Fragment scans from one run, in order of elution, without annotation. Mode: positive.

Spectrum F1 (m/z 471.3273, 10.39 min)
471.3331 100
469.3877 24
285.0285 17
138.9072 16
297.0360 13
186.8784 12
243.2868 12
197.1408 12
288.0603 11
305.1624 11
329.1747 11
425.3202 11
185.8906 11
380.8576 11

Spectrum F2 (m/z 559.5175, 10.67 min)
559.5171 100
515.3140 5
427.3441 3
546.0544 3
255.7138 3
469.1925 3
165.9326 3
297.2522 2
419.0836 2
226.9434 2
435.1999 2
249.1667 2
87.0437 2
451.9752 2

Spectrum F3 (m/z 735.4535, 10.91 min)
184.0703 100
735.4439 35
186.1214 31
157.1228 25
273.1772 21
733.5018 19
169.2136 18
208.0303 16
215.1840 15
698.9431 14
225.8812 14
325.1125 14
556.9129 14
195.1450 13

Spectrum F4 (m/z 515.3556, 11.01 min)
515.3491 100
469.3169 21
495.3387 14
299.8728 14
199.0209 13
242.2803 13
223.1199 13
219.8745 13
298.8857 12
315.7786 12
351.0098 12
101.0566 12
257.1461 12
339.8233 12

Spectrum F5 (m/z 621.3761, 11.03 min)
619.3652 100
313.1801 88
553.3844 73
619.4238 50
314.1790 36
226.9548 28
619.4658 22
285.8135 16
617.8995 15
315.1775 15
454.1711 14
264.2811 13
371.2326 13
155.0823 12

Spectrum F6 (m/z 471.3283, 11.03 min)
471.3285 100
469.3852 23
468.2284 15
176.0614 15
135.0037 12
371.1631 12
325.1623 11
184.8887 11
240.9763 10
274.0713 9
138.9025 9
191.0237 9
345.1981 9
377.3898 9

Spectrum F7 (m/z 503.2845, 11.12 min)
503.2802 100
467.7256 21
501.3327 20
457.2835 19
456.4576 17
284.9685 17
129.9771 16
267.0580 16
156.9819 15
201.1102 15
415.2336 14
177.0731 14
241.1154 14
450.5016 14

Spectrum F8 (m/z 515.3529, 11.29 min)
515.3508 100
513.4108 29
110.0633 16
312.1924 16
158.9633 16
512.5040 15
167.0712 15
213.0049 15
162.9946 14
315.1956 13
184.8890 13
344.1864 13
90.9741 13
381.6763 13

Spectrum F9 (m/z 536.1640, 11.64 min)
299.0594 100
149.0452 78
281.0513 46
344.9705 42
282.2801 37
300.0582 36
415.0351 30
336.8031 26
360.0222 26
167.0569 24
223.0628 24
150.0444 21
359.0247 20
301.0525 19

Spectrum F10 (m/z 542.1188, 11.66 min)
542.1207 100
540.5363 61
283.2518 51
90.9778 37
540.0582 34
302.0479 32
311.2883 32
473.3249 32
301.0551 32
242.2764 31
414.3182 31
246.0254 30
256.2658 29
304.9707 29

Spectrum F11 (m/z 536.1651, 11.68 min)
299.0602 100
300.0634 56
281.0487 55
282.0500 53
344.9768 47
167.0571 31
381.7987 31
415.0258 31
282.2815 29
359.0285 28
504.1147 22
336.7983 21
343.0298 20
256.2567 20

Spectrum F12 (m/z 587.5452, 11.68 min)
587.5480 100
335.0506 13
68.9810 13
208.8967 13
90.9780 12
120.0060 12
216.9228 12
469.4290 11
266.9830 10
189.1246 10
287.1973 10
392.9038 10
158.9631 10
284.8071 10

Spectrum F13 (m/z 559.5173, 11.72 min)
559.5181 100
265.9091 14
158.9781 13
404.2499 12
555.8011 12
323.3082 12
490.1364 12
217.9335 11
284.8217 11
223.8837 11
469.3217 11
218.9194 11
426.1450 10
516.3378 10

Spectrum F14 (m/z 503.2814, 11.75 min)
503.2816 100
501.3418 24
168.0749 17
457.2806 17
133.9800 15
225.9645 15
303.1448 14
257.1587 13
168.8903 13
355.2793 13
267.0999 12
269.0005 12
284.1600 12
418.7943 12

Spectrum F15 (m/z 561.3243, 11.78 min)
559.5156 100
559.3843 40
561.3243 39
158.9639 11
182.8944 10
226.9939 8
504.2843 8
90.9761 8
437.1840 8
120.9854 8
135.0267 8
457.2686 8
139.0782 7
192.0442 7

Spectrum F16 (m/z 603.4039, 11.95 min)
603.4045 100
184.8974 14
201.0085 13
352.8109 13
115.0721 13
132.9834 12
601.4522 12
309.1167 12
433.0088 12
591.8044 12
158.9630 11
162.9958 11
226.9488 11
373.1808 11

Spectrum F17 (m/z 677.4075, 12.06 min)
677.4039 100
226.9451 15
131.0420 14
292.9051 14
434.9839 14
674.2949 13
284.3041 13
295.9271 13
342.7683 13
675.5084 13
371.1175 13
551.3182 13
87.0436 12
423.2280 12

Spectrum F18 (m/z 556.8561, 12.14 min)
158.9676 100
162.0532 96
285.8147 67
365.1718 66
226.9940 64
90.9770 59
96.9234 59
512.2825 59
483.2996 57
160.0376 56
228.9718 55
80.9470 54
115.9609 54
135.0569 53

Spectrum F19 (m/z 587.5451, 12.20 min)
587.5457 100
585.3856 14
90.9740 14
585.5297 14
228.9590 13
218.9267 13
217.0475 12
135.0102 11
311.3040 11
158.9688 11
80.9477 11
519.3254 11
397.3203 11
162.0602 10

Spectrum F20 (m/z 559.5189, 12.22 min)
559.5191 100
226.9533 58
120.9924 39
557.3713 22
357.1512 22
90.9752 21
218.9210 20
244.0903 18
174.7842 17
459.2640 17
195.0973 16
243.2928 16
259.0651 16
354.8970 16

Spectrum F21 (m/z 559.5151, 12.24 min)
559.5162 100
226.9503 59
158.9615 21
556.4373 13
557.4147 13
340.8897 12
371.0096 12
512.1615 12
101.0664 12
329.1489 11
556.5498 11
87.0397 11
286.8903 11
421.2339 11

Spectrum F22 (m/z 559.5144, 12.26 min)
559.5162 100
515.3176 24
226.9524 18
216.9186 15
512.0306 11
285.8573 10
176.0634 10
213.0161 10
272.9756 9
282.0020 9
343.1981 9
457.2731 9
504.2963 9
85.0996 9

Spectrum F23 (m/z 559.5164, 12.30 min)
559.5153 100
515.3210 27
216.9236 17
150.9315 12
538.3187 12
158.9657 11
176.0584 11
189.0448 11
227.0292 10
194.0380 10
200.9603 10
205.0443 9
243.1191 9
337.3244 9

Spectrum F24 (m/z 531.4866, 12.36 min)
531.4871 100
90.9792 29
158.9642 29
161.0226 13
226.9518 13
263.0259 12
349.1841 12
298.8690 12
273.1215 12
92.9819 11
120.9868 11
193.9086 11
285.9494 11
266.0197 10

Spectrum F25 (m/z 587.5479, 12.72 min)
587.5511 100
158.9619 17
90.9785 14
226.9487 14
162.0556 14
216.1703 14
303.1206 13
350.1498 13
188.0325 13
216.9216 13
277.9980 13
315.1006 13
544.3552 12
190.0276 11

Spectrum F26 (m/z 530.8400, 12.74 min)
226.9518 100
158.9641 36
90.9768 24
192.9929 18
352.7918 15
361.8398 15
232.1194 15
139.0757 15
228.9563 15
529.2533 14
118.0378 14
247.0528 14
365.9389 14
529.2122 13

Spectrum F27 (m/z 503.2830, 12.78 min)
503.2793 100
184.8906 28
457.2722 19
162.9982 15
264.9015 14
251.1217 11
134.0259 10
335.0212 10
99.0404 10
178.9292 10
268.8275 9
319.0115 9
501.3758 9
176.0664 9

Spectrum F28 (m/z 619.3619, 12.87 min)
619.3654 100
226.9487 29
90.9739 20
438.1307 17
233.0768 14
107.9668 14
176.0686 14
616.1366 14
285.0041 13
178.8942 13
617.3982 13
190.9735 13
206.9697 13
480.9362 12

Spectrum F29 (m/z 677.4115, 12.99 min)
677.4056 100
675.4410 40
539.3945 38
538.3962 27
537.3940 22
540.4022 19
240.1625 18
387.2390 16
236.1684 15
446.3679 15
293.2968 14
583.9008 14
403.2196 13
303.0725 13

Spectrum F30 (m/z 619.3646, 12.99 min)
619.3627 100
617.3380 23
329.1120 18
190.9762 16
403.1460 15
216.9780 14
180.9535 14
333.1167 14
573.3557 13
580.4570 12
558.3114 12
156.0940 12
235.0120 12
170.0265 12

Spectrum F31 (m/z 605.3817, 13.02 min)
537.3936 100
538.3947 42
603.4045 42
537.4702 15
87.0435 13
603.0857 13
90.0569 12
500.2210 11
543.9883 10
369.2012 10
591.3637 9
231.0002 8
349.3205 8
434.3702 8

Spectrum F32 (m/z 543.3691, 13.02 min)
540.3928 100
541.4079 36
540.5237 20
150.1024 16
539.6377 16
421.1446 15
256.2795 14
543.3649 13
505.3335 12
540.4850 11
541.5362 11
540.7149 10
180.9237 10
540.3411 10

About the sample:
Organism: Mus musculus
Acquired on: maXis
Preparation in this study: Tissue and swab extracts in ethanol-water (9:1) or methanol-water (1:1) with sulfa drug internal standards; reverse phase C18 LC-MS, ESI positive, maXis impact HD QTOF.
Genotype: germ free
Extract: ethanol-water (9:1)
Sex: female
Method: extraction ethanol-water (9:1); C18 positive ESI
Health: healthy
Data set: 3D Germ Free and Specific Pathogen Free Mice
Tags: mouse
